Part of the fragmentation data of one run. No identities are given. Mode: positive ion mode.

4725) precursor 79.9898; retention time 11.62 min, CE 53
strong (>30%): 69.9341 77.0396

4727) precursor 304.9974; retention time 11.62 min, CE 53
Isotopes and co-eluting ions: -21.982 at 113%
strong (>30%): 220.0203 304.9983
medium (5-30%): 58.9144 76.0341 195.0356

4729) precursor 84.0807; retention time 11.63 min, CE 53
strong (>30%): 84.0443 84.0559 84.0640 84.0808

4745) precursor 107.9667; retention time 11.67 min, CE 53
strong (>30%): 92.0007 92.0052 96.1243

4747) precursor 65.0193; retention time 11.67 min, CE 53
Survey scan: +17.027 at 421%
strong (>30%): 65.0262

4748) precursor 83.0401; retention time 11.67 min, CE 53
strong (>30%): 63.7869 73.8698

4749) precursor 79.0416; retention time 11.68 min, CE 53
strong (>30%): 52.0186
medium (5-30%): 74.0541 79.0419
weak (<5%): 51.0617 53.0026 54.1419 64.8379 72.2472 72.9970 73.4477

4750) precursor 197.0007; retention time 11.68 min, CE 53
strong (>30%): 54.0679 92.0033 139.9533 195.0664

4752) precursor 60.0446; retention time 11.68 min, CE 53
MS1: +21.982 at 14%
strong (>30%): 60.0447
medium (5-30%): 51.3390 57.1076

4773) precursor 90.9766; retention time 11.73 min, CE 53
strong (>30%): 62.9790

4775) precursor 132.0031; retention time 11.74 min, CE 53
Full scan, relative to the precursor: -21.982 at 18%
strong (>30%): 52.5966 64.4124 95.7724 102.8796 126.0315 128.4738

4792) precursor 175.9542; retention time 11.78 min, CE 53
strong (>30%): 54.5875 54.6715 59.4032 86.6866 92.0012 94.4146 116.2709 118.9911 129.1038 136.5233

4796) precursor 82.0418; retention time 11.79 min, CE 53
strong (>30%): 53.0344 54.0341 55.0376 72.0134 78.9202
medium (5-30%): 59.0553 64.0007

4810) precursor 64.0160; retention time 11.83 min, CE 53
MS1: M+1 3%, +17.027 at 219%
strong (>30%): 63.3589 64.0184

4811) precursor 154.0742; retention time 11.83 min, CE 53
strong (>30%): 89.0549
medium (5-30%): 60.0569 107.0658 136.0645 151.9746
weak (<5%): 74.0537 87.9029

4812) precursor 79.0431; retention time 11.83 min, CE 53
strong (>30%): 52.0186
medium (5-30%): 50.5625 79.0427
weak (<5%): 51.1238 76.8234

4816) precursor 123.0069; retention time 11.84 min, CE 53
strong (>30%): 60.8940 78.0339 80.0500 95.0603

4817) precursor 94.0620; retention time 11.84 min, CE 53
strong (>30%): 52.0185 55.5844 87.8586 90.4980 94.0651

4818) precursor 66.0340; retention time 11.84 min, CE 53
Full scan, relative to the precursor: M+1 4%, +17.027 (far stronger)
strong (>30%): 66.0341
weak (<5%): 53.0025 63.3811

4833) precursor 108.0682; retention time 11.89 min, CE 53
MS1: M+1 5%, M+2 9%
strong (>30%): 68.0578 92.0007

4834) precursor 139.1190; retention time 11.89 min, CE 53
strong (>30%): 92.1102
medium (5-30%): 64.4582 91.6474

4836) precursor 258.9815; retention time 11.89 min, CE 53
strong (>30%): 123.0071
medium (5-30%): 92.0011 129.8367 134.9796 245.8423

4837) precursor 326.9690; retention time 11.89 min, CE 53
strong (>30%): 123.0068 258.9823
medium (5-30%): 63.9988 75.0354 83.0428 92.0021 114.0203 195.2171

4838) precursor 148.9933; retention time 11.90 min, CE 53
strong (>30%): 58.4763 60.4222 70.7398 72.9101 83.1620 108.5455

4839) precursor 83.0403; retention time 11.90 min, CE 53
strong (>30%): 56.7795 62.5152

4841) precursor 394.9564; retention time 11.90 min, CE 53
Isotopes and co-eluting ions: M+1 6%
strong (>30%): 92.0017 123.0068 258.9816
medium (5-30%): 79.0694 127.0416 132.0815 148.1855 363.8495 387.0051

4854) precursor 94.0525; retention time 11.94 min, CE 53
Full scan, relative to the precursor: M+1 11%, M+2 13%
strong (>30%): 52.0186 53.0264 56.0132 59.8436 70.1331 76.7563

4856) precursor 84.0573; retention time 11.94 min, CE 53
strong (>30%): 51.9324 59.0454 84.0559

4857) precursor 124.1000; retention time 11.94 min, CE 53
strong (>30%): 77.0912
medium (5-30%): 59.0681 59.9232

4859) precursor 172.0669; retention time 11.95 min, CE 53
strong (>30%): 60.0569 77.0276 78.0363
medium (5-30%): 78.9039 154.0437

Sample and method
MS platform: Thermo Q Exactive Orbitrap
Run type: blank
Dataset: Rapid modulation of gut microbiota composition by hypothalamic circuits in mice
